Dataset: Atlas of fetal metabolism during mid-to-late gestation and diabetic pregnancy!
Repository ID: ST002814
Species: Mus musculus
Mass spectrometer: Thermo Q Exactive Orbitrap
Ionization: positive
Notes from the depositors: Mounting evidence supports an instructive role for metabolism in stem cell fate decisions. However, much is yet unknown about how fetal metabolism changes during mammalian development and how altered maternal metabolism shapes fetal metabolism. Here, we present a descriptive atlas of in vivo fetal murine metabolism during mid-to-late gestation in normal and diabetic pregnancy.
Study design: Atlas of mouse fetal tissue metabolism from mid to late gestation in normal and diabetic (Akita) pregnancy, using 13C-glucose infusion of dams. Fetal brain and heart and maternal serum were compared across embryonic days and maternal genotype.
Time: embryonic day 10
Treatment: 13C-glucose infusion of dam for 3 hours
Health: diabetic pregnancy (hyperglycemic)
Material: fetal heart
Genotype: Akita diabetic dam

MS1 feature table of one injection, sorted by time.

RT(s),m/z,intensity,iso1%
836,270.180,1.3e4,-
836,320.927,7.8e3,-
836,514.857,7.6e3,-
836,300.843,6.6e3,-
839,257.932,3.4e5,-
839,274.958,1.0e5,-
839,262.887,9.1e4,-
839,279.914,5.6e4,-
839,284.869,4.0e4,-
839,243.137,1.6e4,-
839,469.019,1.2e4,-
839,325.896,1.2e4,-
839,360.905,9.4e3,-
839,473.975,9.2e3,-
839,306.851,8.7e3,-
839,259.937,7.6e3,-
839,227.200,5.8e3,-
839,394.188,5.0e3,-
846,92.071,6.2e3,-
850,300.983,6.8e3,-
857,257.149,2.6e4,-
857,212.048,8.2e3,-
857,331.001,5.1e3,-
857,154.086,5.0e3,-
857,214.129,4.9e3,-
860,337.898,1.9e5,-
860,354.925,1.4e5,-
860,212.115,1.9e4,-
860,396.893,5.8e3,-
864,342.853,5.1e4,-
864,359.880,4.8e4,-
864,364.835,3.5e4,-
864,400.894,1.3e4,-
864,386.817,9.8e3,-
864,548.985,7.1e3,-
864,118.073,6.1e3,-
864,405.849,6.0e3,-
864,553.941,5.4e3,-
864,415.210,5.3e3,-
867,212.070,1.4e4,-
867,124.041,6.8e3,-
867,206.139,6.0e3,-
871,177.957,5.3e3,-
871,125.096,5.0e3,-
874,226.179,5.4e3,-
878,203.006,4.1e4,12
878,201.112,8.8e3,-
878,382.199,6.5e3,-
881,297.916,8.4e3,-
881,169.086,7.0e3,-
881,118.091,5.2e3,-
885,218.984,3.2e4,-
885,158.922,1.2e4,-
888,212.011,2.4e4,-
888,497.887,9.8e3,-
888,183.974,9.0e3,-
888,244.033,8.3e3,-
888,314.178,5.2e3,-
892,434.891,3.2e4,-
892,417.864,1.5e4,-
892,439.847,9.6e3,-
895,212.060,7.1e4,-
895,212.013,4.1e4,-
895,240.924,1.6e4,-
899,212.072,1.5e4,-
902,212.178,4.6e4,-
902,262.906,1.6e4,-
902,316.960,6.3e3,-
902,284.294,4.9e3,-
909,212.132,3.4e4,-
909,124.041,7.2e3,-
909,258.976,5.0e3,-
913,139.018,1.2e5,-
913,164.067,1.2e5,12
913,138.066,4.9e3,-
916,217.950,3.3e4,-
916,221.017,1.2e4,-
916,138.055,5.3e3,-
920,223.954,2.2e4,-
920,384.220,6.7e3,-
920,303.920,6.0e3,-
920,394.188,5.9e3,-
920,388.195,5.0e3,-
923,145.108,2.1e4,-
923,242.999,1.8e4,-
923,254.063,6.3e3,-
926,104.082,1.6e4,-
926,128.082,5.7e3,-
926,115.095,5.3e3,-
930,212.129,8.0e4,8
930,200.164,9.6e3,-
937,212.108,2.4e4,-
937,404.206,7.6e3,-
937,299.948,7.4e3,-
937,156.990,7.2e3,-
937,187.133,5.5e3,-
940,154.990,1.0e4,-
940,222.112,5.0e3,-
943,130.097,1.0e4,-
943,176.961,6.2e3,-
